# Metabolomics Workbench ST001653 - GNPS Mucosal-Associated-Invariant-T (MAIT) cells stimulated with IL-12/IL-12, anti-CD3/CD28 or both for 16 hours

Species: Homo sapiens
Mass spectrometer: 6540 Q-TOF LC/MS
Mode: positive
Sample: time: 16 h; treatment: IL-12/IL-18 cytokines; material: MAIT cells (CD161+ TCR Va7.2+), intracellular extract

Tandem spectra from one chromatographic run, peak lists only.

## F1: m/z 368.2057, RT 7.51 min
136.0621	999
136.0948	255
174.1660	79
176.9272	206
176.9930	173
184.1825	102
185.1723	893
185.2285	46
200.8519	282
233.8403	402
233.8886	47
244.8248	905
244.8746	98
290.8325	415
327.7780	227

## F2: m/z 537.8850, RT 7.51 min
80.8858	113
131.1126	151
137.0338	480
178.1120	860
192.8819	205
332.2856	392
362.7871	999
375.9045	908
379.4195	713
391.8077	743
412.9101	85
502.7366	551

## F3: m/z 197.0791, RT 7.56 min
72.9376	999
72.9773	49
79.0518	413
84.9580	291
87.9596	267
90.0555	97
96.9600	490
97.0240	299
99.0218	60
113.9623	230
117.9332	625
138.9645	489
156.9735	225

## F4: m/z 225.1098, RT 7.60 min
96.0825	287
103.8570	152
109.0995	471
112.9678	108
113.9618	217
121.0762	402
127.0378	204
136.0836	257
136.1076	52
137.1020	87
144.8852	115
156.8904	999
156.9432	77
172.1346	87
195.0818	66
225.1099	349

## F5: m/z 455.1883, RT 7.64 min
60.9518	46
152.0562	555
152.0901	78
176.0885	742
245.9576	80
263.1424	160
357.7420	49
360.7952	116
362.7542	425
362.8053	43
378.8230	37
384.3057	619
392.7412	289
406.4866	71
407.1824	243
407.3471	38
410.3179	382
425.7953	310
430.5240	52
431.2731	280
437.1612	65
437.7579	83
455.1863	999

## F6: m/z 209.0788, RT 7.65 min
72.0438	519
93.0461	92
107.0512	720
122.9670	999
122.9957	82
149.1140	354
149.9070	853
152.9796	542
168.9543	708
190.9338	490

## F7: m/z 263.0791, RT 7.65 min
81.0689	162
81.0808	61
84.9602	390
84.9828	52
96.0563	100
100.9889	814
103.9546	115
110.9737	731
110.9919	131
169.0526	226
183.1321	50
183.8815	143
187.0594	394
213.8589	402
215.0590	144
216.1202	415
217.0711	999
246.9958	284

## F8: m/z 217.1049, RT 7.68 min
82.9428	194
84.0422	320
111.0434	137
126.9754	51
130.0411	118
133.9395	546
133.9906	46
136.9301	999
136.9805	43
173.0486	309
175.8078	62
176.8531	317
180.9181	260
198.9289	665
198.9757	42
200.9231	114
217.1055	546

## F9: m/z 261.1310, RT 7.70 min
84.9605	999
87.9593	298
88.9829	149
125.0241	179
135.0499	109
149.9030	77
149.9246	447
150.8409	67
156.0460	208
169.0508	173
203.8328	160
213.1201	86
217.8332	87
233.1379	76
261.1296	251

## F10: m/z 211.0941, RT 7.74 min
66.0187	349
68.9826	360
86.1058	72
98.0269	179
101.9403	999
101.9796	44
122.9675	294
125.0268	934
140.9587	130
154.9767	338
174.9811	77
195.1478	129

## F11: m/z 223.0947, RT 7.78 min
68.9643	954
69.0017	60
93.9746	308
96.9360	999
96.9621	531
96.9888	313
97.9649	499
123.8924	144
123.9834	783
135.8672	225
149.0217	920
149.0577	99
156.8898	579
159.0521	315
159.0995	46
178.8739	466
180.2076	147
180.2248	72
191.9763	454
192.0080	47
202.9489	100
208.9112	53

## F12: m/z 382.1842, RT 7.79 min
72.9362	73
140.0791	346
184.1690	999
187.9277	102
192.8878	70
193.8526	315
233.0752	187
264.0114	299
272.0788	42
287.8135	53
290.8353	424
357.8593	49

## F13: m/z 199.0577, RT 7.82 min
62.0598	968
82.9810	160
87.9616	166
96.9598	753
101.9507	49
102.0924	999
113.1048	187
113.9622	819
123.1156	475
128.0505	496
129.8767	194
138.9611	110
159.9649	299

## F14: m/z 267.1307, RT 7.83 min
61.0106	285
61.0279	61
74.0567	174
74.1073	87
96.9601	753
96.9865	76
97.9660	999
98.0206	46
113.9626	348
136.0602	526
154.8923	352
193.1096	129

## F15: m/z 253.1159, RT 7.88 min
66.0888	169
81.9515	741
84.0418	367
91.0080	305
110.0700	347
110.0991	56
117.9968	97
122.9813	993
136.0767	999
163.8427	150
164.8778	153
170.9275	741
193.1014	57
214.8244	381
214.8575	78
238.0471	272
238.1135	51

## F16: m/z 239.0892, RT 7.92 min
74.9307	412
84.9584	815
96.0788	999
96.1040	113
96.1211	51
117.9567	431
121.9813	473
133.9114	91
152.0369	391
152.9462	295
176.1069	527
196.0968	666
196.1260	128
208.9126	642
213.8944	113
214.9937	280
222.9112	401

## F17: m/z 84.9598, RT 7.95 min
79.9415	409
84.9581	999

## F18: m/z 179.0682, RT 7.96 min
83.9742	149
95.9720	999
98.9370	285
110.9910	136
120.9540	228
138.9645	502
140.9577	115
162.1273	137
167.0933	87

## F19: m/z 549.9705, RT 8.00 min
71.0105	109
85.0285	925
85.0534	82
85.0662	49
130.9601	56
131.9557	151
132.0445	228
136.0610	651
144.9227	175
160.8068	113
178.0698	441
202.0790	100
288.9226	230
317.0398	239
374.0653	233
374.6578	99
406.2806	120
429.4201	287
429.4749	56
455.8797	552
455.9290	113
496.1921	588
496.2370	82
496.2982	999
513.7733	151
516.6637	315
531.9567	152

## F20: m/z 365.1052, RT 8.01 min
136.0594	999
152.1579	63
153.0597	534
153.1005	584
153.1315	101
178.0796	296
186.8324	96
187.7994	304
190.9355	535
221.9332	496
233.9246	180
234.2175	212
234.2384	63
238.1349	286
270.8219	826
300.8548	352
302.8361	237
305.7746	333
306.8347	661
322.7018	58
365.1026	224

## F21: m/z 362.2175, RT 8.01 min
62.0596	212
90.9761	897
91.0187	72
116.8639	74
123.9435	142
152.0530	999
262.1255	625
278.8493	352
278.9991	292
279.0304	44
290.9428	54
333.0455	128
346.8099	566
362.2225	145

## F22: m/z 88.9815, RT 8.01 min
60.9849	330
68.9517	160
72.9377	812
81.9374	999
82.0395	122
82.9405	260
83.9342	60

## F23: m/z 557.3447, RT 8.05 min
138.0524	89
175.0336	264
212.1642	249
219.0957	116
256.1539	557
267.1682	74
292.2235	100
306.7890	469
334.8151	747
382.9240	86
394.7734	228
408.2670	409
454.7485	239
465.3082	222
467.3433	46
470.1530	42
485.3500	449
485.4226	42
485.9283	178
497.7386	367
509.6198	616
513.3547	999
513.4335	66

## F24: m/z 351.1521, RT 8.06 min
115.9225	42
146.0389	183
162.0238	132
218.1729	499
240.0565	67
251.1104	42
255.8607	103
275.0385	101
275.3097	121
291.1703	276
293.8026	999
293.8595	74
296.8591	542
332.9746	60

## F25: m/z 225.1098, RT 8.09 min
85.9450	595
120.9938	47
131.9299	587
131.9541	88
140.8940	259
151.0608	999
151.1104	106
156.8885	373
158.0397	309
207.0934	71

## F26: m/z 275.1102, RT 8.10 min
81.0031	44
84.9615	234
90.9773	395
124.0357	148
126.1525	97
136.9299	999
141.0267	433
146.0818	814
146.1149	82
166.1853	113
188.1086	476
188.1663	42
192.8534	488
198.8823	656
235.1075	66
259.1183	583
260.8172	494
275.1084	738

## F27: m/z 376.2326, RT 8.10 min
102.0902	447
103.0949	969
103.1416	52
186.9026	999
186.9368	104
217.9906	83
218.0078	52
218.9062	230
258.1308	407
276.1415	487
283.9907	318
299.8532	332
311.8332	177
312.7252	343
314.1052	106
318.7455	227
318.8549	434
318.9008	59

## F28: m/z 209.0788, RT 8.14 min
67.9354	529
67.9606	42
84.9585	929
84.9988	67
93.0153	142
96.0789	999
96.1202	50
105.0685	334
122.9684	347
127.9569	289
131.9311	178
136.0596	49
151.8795	688
176.1049	120
177.9116	349

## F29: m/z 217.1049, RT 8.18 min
82.9797	88
83.0485	77
111.1343	14
116.1044	75
129.9713	19
130.0441	194
132.9396	88
138.1031	104
142.1222	220
142.9494	56
147.1889	54
156.0816	94
173.0488	147
173.1039	14
184.1325	75
198.9247	197
203.1057	50
217.1029	999

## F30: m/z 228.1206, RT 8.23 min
84.9603	477
86.0966	442
100.0750	515
100.0945	94
100.1185	41
109.0533	125
112.9655	294
117.0767	312
117.0991	61
128.9634	999
128.9988	65
129.0152	45
137.0693	146
139.8625	230
166.0714	365
182.9341	942
182.9956	69
187.8769	289
228.1192	676

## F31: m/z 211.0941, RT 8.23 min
76.9276	682
76.9523	87
80.9462	519
86.0975	727
86.1155	117
90.9029	618
96.9595	617
96.9928	44
105.0342	866
122.9695	568
123.1654	258
124.0706	117
126.9710	724
127.1307	105
127.1397	183
134.9000	296
138.9618	999
147.0121	696

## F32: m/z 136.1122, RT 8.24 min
65.0118	382
69.0714	272
72.9370	693
80.0632	411
81.9372	959
93.0536	968
94.9013	756
106.9353	54
118.9182	867
120.9515	207
121.0370	392
121.0882	999
121.1238	118
136.1102	975

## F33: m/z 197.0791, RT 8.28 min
85.0449	45
85.9446	144
93.0698	906
93.1127	41
96.9595	999
113.9626	519
116.9756	651
138.8873	150
154.0944	81
170.1535	254

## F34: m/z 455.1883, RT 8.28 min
186.8272	68
250.9240	433
325.9331	342
327.8420	273
345.3280	125
380.4498	254
382.7522	210
389.3559	155
393.7779	273
407.4954	139
455.1903	999

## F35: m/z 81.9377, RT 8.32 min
62.4828	585
62.5208	40
75.4363	54
81.9376	999

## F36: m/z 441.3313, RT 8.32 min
84.0821	140
85.0690	37
100.0743	211
100.0964	39
140.1425	659
141.1463	39
184.1681	104
184.8309	52
253.0346	142
296.9388	61
301.1956	97
302.2130	45
309.1183	29
338.9132	102
341.2435	343
342.2458	289
384.8543	77
388.7806	121
394.9140	59
396.2696	54
432.2382	28
441.3304	999

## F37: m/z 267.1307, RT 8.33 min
92.0473	850
92.0780	82
92.1016	47
110.0723	614
110.1060	54
120.0798	999
138.0782	229
145.0886	437
145.1487	41
158.9947	875
163.9181	93
163.9944	48
164.8388	300
183.0084	718
186.8259	452
186.9882	555
194.1566	376
214.9442	295
215.1060	109
217.1806	187
222.9163	867
255.8837	944

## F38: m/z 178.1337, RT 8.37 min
82.9815	163
84.9602	101
93.9456	47
96.8954	83
103.0427	37
108.0794	182
118.9217	67
118.9663	36
120.9530	319
124.0951	94
132.1015	193
132.1423	17
138.9634	245
140.1095	16
178.1327	999

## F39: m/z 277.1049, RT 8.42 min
82.9790	433
85.0644	522
86.9507	450
90.9810	156
100.0203	318
101.9425	224
110.0088	310
129.0923	49
139.0172	286
142.9164	275
145.0168	999
173.9439	137
189.0430	214
190.1712	93
191.0460	315
215.1062	385
233.0673	181
261.0505	55

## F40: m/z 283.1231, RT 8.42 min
80.9479	757
81.0708	999
81.0999	57
103.0730	827
103.1167	59
114.9830	811
115.9558	535
119.1031	217
120.0808	365
164.2084	115
165.1674	101
207.7799	235
212.1248	247
263.9838	61
266.8741	420

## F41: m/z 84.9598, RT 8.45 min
63.9263	713
63.9598	43
67.9516	446
81.9366	713
81.9790	38
84.9600	999

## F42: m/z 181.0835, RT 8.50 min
81.0683	48
82.0649	72
82.9830	55
94.9632	51
96.9355	107
97.9688	999
98.9716	46
98.9867	57
99.9355	72
100.9336	159
101.9492	43
102.0895	72
108.9747	93
122.9489	52
126.9728	49
136.0633	44
137.9625	55

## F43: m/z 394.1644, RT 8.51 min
84.9571	50
155.0800	65
162.0228	999
162.0798	54
178.0750	719
178.1319	44
248.0868	377
261.2824	93
282.8694	125
282.8994	59
294.0948	495
332.8804	168
336.7654	284
349.1724	82
352.0540	209
353.8307	57
363.7791	215

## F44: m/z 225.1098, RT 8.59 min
90.9763	226
98.9736	768
99.0215	44
135.0787	705
137.1190	67
140.8903	144
140.9711	68
156.0473	495
156.8888	734
168.1388	916
209.0007	840
209.0651	43
225.1084	999

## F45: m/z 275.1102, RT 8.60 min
76.0378	327
88.8913	109
116.8961	563
124.0365	608
124.0795	32
140.0674	206
165.9703	673
166.0035	120
166.0327	30
172.8617	299
193.1815	47
217.1060	102
230.1334	348
230.1698	424
233.0654	291
243.0564	487
243.1231	34
275.1097	999

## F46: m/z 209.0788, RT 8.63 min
87.0422	999
89.0588	123
97.9908	383
98.1204	52
103.0402	759
110.1137	231
122.9683	798
123.0149	59
125.0179	245
126.9451	722
126.9941	54
138.9604	410
149.9040	295
149.9200	83
150.0644	709
150.0999	50
172.0588	332

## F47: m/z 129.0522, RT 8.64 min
72.9358	269
80.0003	132
84.0446	462
88.9800	244
90.9023	999
96.9589	614

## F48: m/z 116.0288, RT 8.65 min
62.8720	74
70.0635	999
70.0989	87
73.0273	598
95.5457	221

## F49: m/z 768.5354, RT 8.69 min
80.9466	74
84.0794	86
136.0598	46
184.1702	42
245.1470	38
302.1897	52
467.3448	86
467.9358	24
566.8215	20
583.6827	30
598.9070	31
668.4474	17
668.4788	38
669.2862	17
675.5052	60
675.9023	29
678.3723	27
687.4919	16
689.8549	52
695.6677	29
706.6313	24
707.0853	28
708.0684	22
713.4370	24
724.2101	19
729.7668	27
766.3604	16
768.5362	999

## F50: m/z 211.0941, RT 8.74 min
85.0596	227
94.9653	999
96.9586	81
120.9518	337
126.9688	413
137.9646	680
138.9617	863
139.0063	602
150.9239	655
150.9565	52
154.9692	350
155.1161	83
174.9618	327
174.9782	119
206.9532	96

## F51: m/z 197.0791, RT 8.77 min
84.0379	784
84.0839	55
87.9598	305
95.0835	230
96.9630	254
98.9755	999
99.0049	82
99.0178	51
113.9617	201
116.9904	132
120.9494	624
120.9974	55
138.0530	213
179.0680	106
